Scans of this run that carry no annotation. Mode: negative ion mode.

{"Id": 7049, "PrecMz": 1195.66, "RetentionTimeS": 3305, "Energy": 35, "m_z": [1165.662, 1177.656, 872.516, 790.658, 791.675, 1164.537, 842.781, 887.584, 678.441, 468.155, 914.657], "h": [1000, 228, 195, 135, 69, 39, 39, 38, 36, 35, 33]}

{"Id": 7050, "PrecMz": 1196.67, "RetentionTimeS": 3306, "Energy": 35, "m_z": [1165.786, 1166.809, 872.527, 1178.709, 791.390, 775.513, 790.581, 1177.625, 986.723, 467.355, 873.654, 424.208, 794.318, 549.575, 854.591, 663.381], "h": [1000, 766, 165, 109, 97, 88, 80, 79, 67, 67, 57, 54, 46, 38, 33, 31]}

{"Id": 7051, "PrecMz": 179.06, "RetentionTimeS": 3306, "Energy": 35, "m_z": [142.993, 134.902, 160.978, 118.923, 130.852, 151.108, 122.937, 100.977, 136.822, 80.916, 113.149, 148.846, 124.984], "h": [1000, 542, 458, 338, 270, 224, 154, 149, 120, 98, 67, 60, 58]}

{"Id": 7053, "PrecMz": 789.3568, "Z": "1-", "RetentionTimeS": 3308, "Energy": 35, "m_z": [745.380, 746.495, 427.290, 771.391, 772.416], "h": [1000, 749, 58, 45, 40]}

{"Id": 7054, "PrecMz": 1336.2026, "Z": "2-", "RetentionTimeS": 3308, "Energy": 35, "m_z": [1129.972, 1805.684, 1823.081, 1053.119, 1318.603, 1140.071, 1617.773, 838.730, 1676.839, 1677.887, 1092.610, 849.674, 1804.633, 977.753, 1786.530, 1579.645, 1229.108, 1315.116], "h": [1000, 217, 203, 201, 191, 182, 159, 155, 152, 143, 137, 134, 127, 124, 116, 104, 103, 103]}

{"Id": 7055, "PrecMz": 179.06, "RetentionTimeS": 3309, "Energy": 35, "m_z": [161.032, 134.999, 151.104, 136.825, 88.966, 143.160, 106.900, 148.965, 100.945, 99.088, 131.000], "h": [1000, 504, 206, 146, 142, 90, 82, 70, 68, 41, 37]}

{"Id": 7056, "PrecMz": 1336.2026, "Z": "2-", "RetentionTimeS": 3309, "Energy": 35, "m_z": [1129.732, 1988.536, 849.411, 1786.692, 1902.901, 1266.696, 1804.916, 1300.336, 1291.231, 1139.742, 977.757, 1805.568, 837.796, 1314.276, 1945.164, 1919.554, 1301.365, 971.597], "h": [1000, 854, 718, 635, 593, 571, 452, 392, 375, 330, 300, 249, 243, 234, 216, 202, 190, 180]}

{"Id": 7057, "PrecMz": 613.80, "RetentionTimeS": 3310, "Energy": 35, "m_z": [595.328, 592.742, 567.339, 568.043, 570.012, 465.037, 510.142, 471.550, 569.046, 552.214, 564.690, 494.982, 283.760, 531.247, 253.144, 555.466, 576.929, 335.020], "h": [1000, 666, 628, 590, 579, 453, 438, 380, 374, 328, 291, 260, 203, 198, 188, 188, 184, 178]}

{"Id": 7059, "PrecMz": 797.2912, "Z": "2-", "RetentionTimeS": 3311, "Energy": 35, "m_z": [767.027, 736.242, 588.105, 498.935, 446.198, 1472.599, 486.228, 788.301, 875.316, 507.488, 426.722, 1473.433, 552.342, 767.643, 858.076, 751.804, 775.612, 548.433], "h": [1000, 758, 427, 419, 418, 414, 396, 376, 366, 339, 337, 316, 292, 287, 275, 244, 238, 230]}

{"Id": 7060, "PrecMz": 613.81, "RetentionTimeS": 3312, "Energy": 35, "m_z": [517.209, 595.258, 550.105, 525.417, 596.270, 541.625, 604.385, 577.855, 455.403, 206.970, 591.562, 522.891, 569.213, 393.124, 567.023, 506.946, 569.828, 493.896], "h": [1000, 950, 659, 504, 447, 427, 422, 421, 351, 347, 295, 292, 290, 277, 243, 240, 220, 210]}

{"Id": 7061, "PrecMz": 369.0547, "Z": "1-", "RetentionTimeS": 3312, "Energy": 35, "m_z": [289.109, 351.295, 333.052, 350.431, 323.017, 290.205], "h": [1000, 125, 63, 54, 41, 34]}

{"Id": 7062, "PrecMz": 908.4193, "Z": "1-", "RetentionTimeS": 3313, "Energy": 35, "m_z": [537.380, 650.315, 862.520, 802.623, 890.118, 858.906, 832.807, 565.308, 538.411, 388.294, 864.588, 861.492, 621.451, 500.486, 484.360, 893.484, 394.204, 343.238], "h": [1000, 350, 243, 191, 178, 147, 133, 128, 84, 81, 80, 74, 67, 65, 54, 52, 39, 39]}

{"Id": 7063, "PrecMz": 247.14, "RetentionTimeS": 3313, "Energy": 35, "m_z": [229.196, 231.032], "h": [1000, 34]}

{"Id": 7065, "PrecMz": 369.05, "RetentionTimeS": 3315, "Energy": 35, "m_z": [289.152, 351.292, 350.422], "h": [1000, 108, 84]}

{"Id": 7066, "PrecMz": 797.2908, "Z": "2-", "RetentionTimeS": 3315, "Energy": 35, "m_z": [767.388, 507.878, 477.098, 716.608, 775.992, 778.610, 1472.586, 734.292, 735.877, 574.547, 918.702, 875.465, 710.523, 686.524, 608.541, 857.209, 706.095, 749.850], "h": [1000, 920, 581, 573, 545, 521, 432, 417, 382, 367, 331, 268, 215, 158, 151, 131, 111, 105]}

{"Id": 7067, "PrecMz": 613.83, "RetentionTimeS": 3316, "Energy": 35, "m_z": [595.156, 567.456, 568.215, 526.310, 421.196, 418.917, 572.574, 569.533, 195.147, 591.929, 576.874, 596.052, 517.186, 509.288, 565.806, 418.130, 272.079, 388.270], "h": [1000, 480, 440, 430, 356, 312, 261, 255, 254, 232, 227, 227, 199, 198, 193, 182, 139, 120]}

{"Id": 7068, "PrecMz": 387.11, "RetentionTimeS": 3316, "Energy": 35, "m_z": [369.160, 341.077, 307.096, 345.085, 351.022, 343.033, 161.031, 175.056, 319.136, 217.168, 257.196, 311.347, 246.948, 172.969, 381.429, 239.194, 193.233, 287.111], "h": [1000, 678, 523, 477, 323, 271, 169, 91, 80, 65, 65, 59, 56, 52, 51, 50, 43, 42]}

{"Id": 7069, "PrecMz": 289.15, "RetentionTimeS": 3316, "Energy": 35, "m_z": [271.231, 253.177, 255.101, 227.093], "h": [1000, 156, 49, 33]}

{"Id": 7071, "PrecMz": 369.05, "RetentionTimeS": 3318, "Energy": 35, "m_z": [289.194, 351.388, 350.778, 325.070, 290.159], "h": [1000, 157, 65, 37, 32]}

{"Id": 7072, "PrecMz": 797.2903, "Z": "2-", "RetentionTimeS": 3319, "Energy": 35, "m_z": [507.750, 735.953, 767.086, 486.313, 775.962, 498.732, 752.520, 573.889, 446.662, 731.157, 1473.098, 418.012, 620.620, 428.373, 374.182, 429.388, 1148.740, 753.552], "h": [1000, 811, 717, 653, 435, 313, 236, 226, 221, 191, 177, 144, 136, 119, 98, 86, 84, 83]}

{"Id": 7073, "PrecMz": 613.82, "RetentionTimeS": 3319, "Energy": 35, "m_z": [569.647, 594.831, 576.020, 574.972, 491.092, 330.111, 577.413, 525.030, 554.886, 321.086, 571.468, 472.410, 540.722, 509.536, 568.382, 343.193, 458.493, 576.631], "h": [1000, 807, 436, 408, 388, 355, 340, 334, 318, 299, 263, 262, 201, 188, 158, 126, 112, 112]}

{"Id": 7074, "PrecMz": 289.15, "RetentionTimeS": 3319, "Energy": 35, "m_z": [271.153, 253.233], "h": [1000, 208]}

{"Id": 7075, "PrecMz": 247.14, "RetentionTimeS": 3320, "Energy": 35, "m_z": [229.197], "h": [1000]}

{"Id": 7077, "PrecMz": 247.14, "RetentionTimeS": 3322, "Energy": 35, "m_z": [229.206, 167.128], "h": [1000, 48]}

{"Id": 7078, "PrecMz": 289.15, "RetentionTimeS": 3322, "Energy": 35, "m_z": [271.157, 253.187], "h": [1000, 234]}

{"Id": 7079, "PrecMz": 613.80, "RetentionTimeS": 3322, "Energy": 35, "m_z": [595.567, 578.122, 584.090, 527.796, 541.173, 522.947, 568.360, 431.225, 567.469, 586.637, 516.845, 566.690, 509.985, 557.666, 503.358, 550.519, 596.772, 496.025], "h": [1000, 365, 365, 218, 150, 135, 121, 113, 88, 73, 70, 66, 64, 59, 56, 52, 48, 41]}

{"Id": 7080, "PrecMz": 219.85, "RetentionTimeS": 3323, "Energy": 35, "m_z": [201.929, 172.845, 201.025, 175.093, 175.887, 204.924, 147.068, 174.117, 162.068, 191.897, 202.918], "h": [1000, 442, 262, 136, 80, 71, 60, 51, 45, 40, 32]}

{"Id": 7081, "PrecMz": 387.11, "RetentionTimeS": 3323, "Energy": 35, "m_z": [307.254, 369.426, 341.048, 351.298, 175.043, 344.723, 281.276, 342.863, 160.986, 325.372, 314.332, 315.167, 352.191, 348.967, 211.149, 303.379, 297.341, 333.154], "h": [1000, 418, 238, 186, 85, 85, 70, 59, 52, 50, 49, 47, 45, 43, 43, 43, 42, 41]}

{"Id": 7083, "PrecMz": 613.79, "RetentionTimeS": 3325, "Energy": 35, "m_z": [544.218, 596.197, 578.152, 551.377, 516.340, 567.300, 545.299, 566.610, 468.995, 581.745, 460.953, 452.271, 589.954, 395.306, 603.949, 525.906, 598.148, 539.227], "h": [1000, 617, 597, 595, 592, 580, 537, 492, 474, 438, 394, 312, 309, 300, 299, 271, 209, 208]}

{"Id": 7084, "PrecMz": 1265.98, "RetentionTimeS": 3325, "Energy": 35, "m_z": [1105.873, 1221.686, 1244.118, 941.013, 906.321, 1247.549, 1005.845], "h": [1000, 491, 490, 391, 309, 280, 267]}

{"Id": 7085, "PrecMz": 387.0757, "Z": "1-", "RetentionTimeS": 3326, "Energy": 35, "m_z": [307.098, 351.172, 369.211, 340.973, 175.028, 343.174, 345.078, 160.977, 199.232, 210.896], "h": [1000, 222, 203, 153, 79, 72, 64, 37, 34, 32]}

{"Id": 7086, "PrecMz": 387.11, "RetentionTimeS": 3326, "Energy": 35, "m_z": [307.232, 369.149, 341.164, 161.087, 351.191, 342.975, 350.080, 327.212, 371.258], "h": [1000, 386, 198, 138, 95, 48, 46, 39, 33]}

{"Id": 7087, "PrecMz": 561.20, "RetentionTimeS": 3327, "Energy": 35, "m_z": [538.440, 525.111, 515.276, 543.243, 542.607, 460.904, 471.230, 429.452, 355.141, 544.237, 514.364, 487.380, 303.284, 319.224, 530.905, 442.177, 473.032, 312.256], "h": [1000, 812, 626, 577, 563, 513, 458, 452, 427, 405, 360, 268, 252, 227, 222, 218, 185, 151]}

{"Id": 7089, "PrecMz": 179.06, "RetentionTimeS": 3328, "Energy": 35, "m_z": [134.855, 143.041, 119.045, 160.873, 89.021, 150.928, 109.095, 123.102, 101.030, 121.099, 137.159, 86.876, 130.973, 148.818, 159.074], "h": [1000, 906, 451, 329, 305, 276, 259, 255, 208, 196, 101, 91, 66, 63, 50]}

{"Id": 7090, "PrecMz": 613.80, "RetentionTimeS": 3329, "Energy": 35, "m_z": [595.207, 567.573, 569.839, 530.144, 231.204, 576.360, 577.200, 389.115, 468.194, 489.409, 597.360, 453.893, 308.892, 512.800, 591.219, 403.008, 428.349, 434.801], "h": [1000, 619, 598, 581, 512, 338, 331, 269, 205, 200, 198, 191, 176, 169, 151, 150, 121, 121]}

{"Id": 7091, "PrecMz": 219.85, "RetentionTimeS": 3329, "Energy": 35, "m_z": [173.039, 175.116, 190.894, 185.122, 182.857, 204.887, 131.177, 161.848], "h": [1000, 181, 116, 114, 84, 79, 51, 44]}

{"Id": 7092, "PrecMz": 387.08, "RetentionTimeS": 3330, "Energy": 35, "m_z": [307.198, 369.314, 340.974, 350.998, 174.981, 343.064, 160.901, 193.147, 211.107, 352.397, 345.151, 364.952, 371.228], "h": [1000, 260, 174, 131, 81, 75, 60, 55, 46, 37, 35, 33, 30]}

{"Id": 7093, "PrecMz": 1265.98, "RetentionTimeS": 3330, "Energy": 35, "m_z": [1106.226, 1092.484, 1246.085, 1229.363, 1170.160, 948.750], "h": [1000, 321, 182, 163, 109, 94]}

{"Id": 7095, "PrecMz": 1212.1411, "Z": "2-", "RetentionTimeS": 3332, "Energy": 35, "m_z": [1190.297, 1168.137, 1168.786], "h": [1000, 319, 238]}

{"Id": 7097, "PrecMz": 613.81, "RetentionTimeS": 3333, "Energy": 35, "m_z": [567.074, 565.319, 577.651, 595.990, 572.221, 574.970, 525.448, 534.178, 499.071, 570.544, 312.248, 429.077, 567.977, 545.943, 273.333, 557.869, 559.606, 544.931], "h": [1000, 678, 444, 425, 403, 373, 350, 335, 327, 322, 274, 250, 230, 221, 221, 206, 168, 160]}

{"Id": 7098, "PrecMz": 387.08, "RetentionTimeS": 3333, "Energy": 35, "m_z": [307.160, 369.349, 341.134, 351.164, 175.051, 193.055, 345.201, 161.041], "h": [1000, 221, 180, 61, 42, 42, 38, 34]}

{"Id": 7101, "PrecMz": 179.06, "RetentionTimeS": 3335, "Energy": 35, "m_z": [142.982, 134.852, 161.011, 118.839, 70.879, 112.875, 131.034, 151.071, 164.079, 122.043, 86.901, 149.022, 159.098, 135.931, 155.154], "h": [1000, 980, 913, 807, 335, 294, 292, 197, 154, 91, 77, 63, 60, 44, 39]}

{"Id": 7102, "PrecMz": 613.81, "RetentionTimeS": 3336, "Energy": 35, "m_z": [595.306, 481.226, 578.106, 566.977, 398.843, 577.407, 595.957, 499.501, 340.078, 568.247, 570.285, 582.036, 593.067, 538.241, 511.812, 598.020, 546.136, 329.173], "h": [1000, 620, 544, 390, 363, 321, 303, 271, 262, 252, 225, 225, 167, 140, 86, 81, 65, 59]}

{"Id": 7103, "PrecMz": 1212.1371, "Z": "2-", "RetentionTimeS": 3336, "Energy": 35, "m_z": [1190.441, 1168.533, 1191.267, 1169.246, 1189.792], "h": [1000, 517, 184, 86, 36]}

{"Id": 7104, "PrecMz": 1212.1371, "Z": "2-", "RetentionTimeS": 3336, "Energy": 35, "m_z": [1190.302, 1168.129, 1987.203, 1168.792, 1148.489], "h": [1000, 363, 192, 132, 44]}

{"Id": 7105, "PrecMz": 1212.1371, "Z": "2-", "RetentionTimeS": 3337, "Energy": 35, "m_z": [1168.148, 1190.159, 1126.139, 1136.730, 1175.386, 1778.512, 1190.769, 1189.105, 1225.803], "h": [1000, 889, 98, 92, 83, 68, 58, 47, 33]}

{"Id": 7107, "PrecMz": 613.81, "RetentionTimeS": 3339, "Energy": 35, "m_z": [595.193, 542.091, 596.240, 516.961, 569.275, 568.001, 570.154, 566.968, 501.135, 504.264, 579.415, 527.814, 451.413, 259.169, 524.918, 524.198, 530.460, 573.126], "h": [1000, 751, 456, 455, 442, 394, 352, 324, 295, 276, 211, 200, 190, 186, 183, 135, 134, 134]}

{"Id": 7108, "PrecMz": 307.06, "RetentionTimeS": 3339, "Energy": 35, "m_z": [227.096, 289.080, 261.013, 243.114, 175.034, 211.130, 193.079, 279.043, 275.312, 290.259, 201.014, 205.135], "h": [1000, 179, 160, 124, 96, 66, 66, 64, 61, 44, 34, 31]}

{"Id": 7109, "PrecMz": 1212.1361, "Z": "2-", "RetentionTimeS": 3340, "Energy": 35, "m_z": [1190.230, 1168.237, 1989.068, 1104.137, 1168.849], "h": [1000, 344, 71, 45, 42]}

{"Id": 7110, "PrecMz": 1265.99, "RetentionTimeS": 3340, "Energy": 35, "m_z": [1105.931, 663.362], "h": [1000, 138]}

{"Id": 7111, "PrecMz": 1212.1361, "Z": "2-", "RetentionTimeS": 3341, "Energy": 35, "m_z": [1190.122, 1168.289, 1999.914, 1078.587], "h": [1000, 263, 66, 48]}

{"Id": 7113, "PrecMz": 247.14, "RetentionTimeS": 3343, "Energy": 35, "m_z": [229.186], "h": [1000]}

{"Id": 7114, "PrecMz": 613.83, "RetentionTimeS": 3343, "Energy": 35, "m_z": [595.386, 566.878, 611.823, 556.597, 575.361, 552.979, 431.099, 567.806, 555.373, 565.475, 536.879, 273.117, 577.137, 257.073, 493.196, 596.124, 317.194, 449.305], "h": [1000, 226, 189, 185, 179, 176, 175, 174, 173, 120, 119, 113, 108, 96, 84, 77, 72, 68]}

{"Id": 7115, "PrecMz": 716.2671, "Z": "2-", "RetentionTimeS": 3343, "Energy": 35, "m_z": [654.946, 574.079, 1310.849, 426.803, 405.021, 686.205, 670.188, 655.550, 863.571, 507.733, 365.373, 569.271, 698.501, 1311.604, 346.987, 731.033, 677.397, 1149.226], "h": [1000, 731, 649, 531, 448, 299, 266, 219, 213, 206, 205, 169, 167, 146, 144, 108, 103, 92]}

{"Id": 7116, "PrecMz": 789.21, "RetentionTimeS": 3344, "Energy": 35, "m_z": [745.478, 773.900, 743.090, 762.802, 532.509, 691.549, 699.008, 770.743, 750.790, 717.877, 735.318, 689.650, 567.296], "h": [1000, 697, 635, 343, 335, 297, 284, 253, 190, 171, 165, 129, 118]}

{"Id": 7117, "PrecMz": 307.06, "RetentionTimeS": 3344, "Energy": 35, "m_z": [227.099, 288.196, 289.167, 243.113, 261.095, 279.317, 263.079, 216.955, 193.077, 209.105, 226.103, 244.145, 175.127, 173.054], "h": [1000, 206, 148, 95, 93, 77, 57, 55, 51, 35, 35, 33, 32, 31]}

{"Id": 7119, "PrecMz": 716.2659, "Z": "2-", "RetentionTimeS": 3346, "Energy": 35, "m_z": [426.716, 655.028, 686.029, 695.375, 408.815, 387.351, 574.048, 697.972, 1148.381, 646.057, 590.545, 624.494, 1310.481, 670.372, 343.615, 863.793, 569.293, 570.222], "h": [1000, 777, 660, 511, 407, 345, 335, 208, 188, 178, 162, 162, 160, 155, 147, 138, 126, 122]}

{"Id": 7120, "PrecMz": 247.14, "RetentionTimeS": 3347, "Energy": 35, "m_z": [229.201, 231.207], "h": [1000, 36]}

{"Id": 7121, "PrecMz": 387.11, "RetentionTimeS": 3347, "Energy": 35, "m_z": [369.284, 341.014, 307.297, 351.268, 345.064, 160.994, 343.090, 303.122, 229.173, 324.220, 373.076, 371.357, 327.348, 325.292, 291.831, 283.897, 328.017, 370.245], "h": [1000, 646, 402, 364, 211, 131, 125, 75, 57, 57, 55, 54, 53, 51, 49, 49, 40, 36]}

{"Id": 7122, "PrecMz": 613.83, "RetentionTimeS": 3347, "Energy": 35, "m_z": [595.311, 596.633, 549.615, 545.966, 568.014, 331.165, 579.189, 517.184, 299.911, 578.233, 370.044, 605.037, 433.294, 591.491, 257.170, 528.035, 557.113, 484.456], "h": [1000, 490, 211, 193, 187, 177, 176, 158, 145, 138, 130, 126, 122, 115, 109, 108, 104, 81]}

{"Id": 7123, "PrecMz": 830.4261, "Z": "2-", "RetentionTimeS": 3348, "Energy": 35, "m_z": [808.500, 1571.410, 809.388], "h": [1000, 52, 39]}

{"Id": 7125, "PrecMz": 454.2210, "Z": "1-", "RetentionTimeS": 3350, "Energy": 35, "m_z": [394.273, 365.340, 436.160, 416.206, 407.868, 358.191], "h": [1000, 75, 69, 64, 57, 36]}

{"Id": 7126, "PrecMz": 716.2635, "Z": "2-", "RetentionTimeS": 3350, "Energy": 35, "m_z": [573.992, 655.097, 685.954, 507.224, 426.734, 694.926, 405.366, 1310.624, 417.698, 356.095, 526.992, 1308.979, 731.304, 569.477, 697.868, 863.562, 670.011, 343.680], "h": [1000, 966, 718, 347, 315, 287, 228, 226, 207, 102, 95, 85, 84, 81, 80, 66, 66, 56]}

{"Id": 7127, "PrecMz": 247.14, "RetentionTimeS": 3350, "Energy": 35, "m_z": [229.143, 231.128], "h": [1000, 34]}

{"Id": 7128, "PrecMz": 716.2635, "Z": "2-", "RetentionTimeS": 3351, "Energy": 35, "m_z": [426.860, 655.286, 686.071, 405.207, 574.861, 573.884, 417.987, 1310.285, 396.327, 695.192, 863.540, 707.593, 1353.708, 864.801, 284.094, 686.851, 528.303, 671.242], "h": [1000, 397, 309, 239, 142, 128, 112, 85, 83, 83, 79, 78, 78, 75, 73, 63, 62, 62]}

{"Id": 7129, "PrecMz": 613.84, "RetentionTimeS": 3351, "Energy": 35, "m_z": [595.250, 567.034, 577.841, 570.591, 523.070, 567.815, 411.119, 560.208, 549.958, 317.876, 536.816, 269.851, 525.218, 517.811, 595.956, 507.222, 481.842, 455.305], "h": [1000, 617, 616, 561, 552, 536, 502, 475, 436, 352, 324, 285, 269, 264, 233, 211, 182, 156]}

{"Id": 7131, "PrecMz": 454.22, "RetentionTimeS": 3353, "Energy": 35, "m_z": [394.250, 407.859, 418.104, 409.086, 411.028, 435.841, 436.984, 374.688, 358.012], "h": [1000, 56, 53, 49, 40, 37, 37, 31, 31]}

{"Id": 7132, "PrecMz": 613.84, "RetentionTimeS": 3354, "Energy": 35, "m_z": [595.954, 567.613, 524.212, 517.278, 604.315, 582.965, 484.264, 590.755, 578.365, 517.910, 523.459, 390.445, 577.398, 529.866, 529.197, 576.199, 515.959, 496.968], "h": [1000, 621, 591, 520, 465, 449, 439, 330, 292, 233, 233, 223, 202, 196, 186, 186, 156, 146]}

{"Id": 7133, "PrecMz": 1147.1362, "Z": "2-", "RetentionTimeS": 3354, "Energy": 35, "m_z": [983.986, 976.339, 712.229, 1038.297, 1430.843, 646.419, 1029.849, 1855.671, 1554.050, 853.697, 1985.305, 1812.016, 776.929, 924.957, 624.401, 862.600, 1555.724, 1542.865], "h": [1000, 853, 621, 517, 488, 448, 417, 377, 334, 324, 300, 292, 282, 281, 278, 274, 255, 254]}

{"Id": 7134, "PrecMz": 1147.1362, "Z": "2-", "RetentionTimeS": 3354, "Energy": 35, "m_z": [1938.826, 984.344, 696.670, 1128.761, 1990.405, 935.737, 843.801, 1085.814, 770.832, 1542.820, 1973.861, 1681.953, 1963.309, 800.676, 1837.956, 1962.430, 1611.983, 1924.846], "h": [1000, 175, 151, 146, 133, 125, 86, 65, 64, 56, 54, 46, 45, 43, 41, 35, 33, 31]}

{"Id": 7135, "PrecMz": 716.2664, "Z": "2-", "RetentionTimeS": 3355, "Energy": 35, "m_z": [686.047, 681.462, 698.923, 405.271, 670.160, 1310.265, 574.159, 654.841, 426.791, 686.832, 670.842, 284.111, 615.415, 688.948, 664.553, 1188.582, 628.667, 403.015], "h": [1000, 500, 434, 397, 395, 371, 351, 341, 315, 310, 300, 261, 245, 224, 186, 180, 167, 156]}

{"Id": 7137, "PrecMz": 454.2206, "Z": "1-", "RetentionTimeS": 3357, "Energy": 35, "m_z": [394.267, 436.150, 409.753, 418.154, 407.465, 418.996], "h": [1000, 104, 72, 59, 51, 50]}

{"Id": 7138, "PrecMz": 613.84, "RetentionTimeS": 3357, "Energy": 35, "m_z": [420.973, 591.256, 553.534, 578.024, 497.348, 598.544, 595.159, 539.214, 567.822, 445.313, 502.407, 515.210, 523.709, 433.904, 376.255, 586.378, 527.383, 515.906], "h": [1000, 966, 917, 780, 740, 664, 653, 635, 584, 471, 401, 355, 185, 175, 172, 159, 129, 103]}

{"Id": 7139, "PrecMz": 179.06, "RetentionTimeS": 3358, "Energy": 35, "m_z": [161.027, 88.921, 143.022, 134.975, 151.051, 101.090, 136.994, 81.017, 136.098, 105.037, 61.066, 114.946, 106.863, 113.029], "h": [1000, 857, 663, 346, 182, 173, 161, 85, 85, 82, 56, 41, 35, 31]}

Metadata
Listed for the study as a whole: food metagenome, blank sample
Mass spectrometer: LTQ-FT (Thermo Fisher Scientific)
Run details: food: Yogurt; organism: food metagenome
Data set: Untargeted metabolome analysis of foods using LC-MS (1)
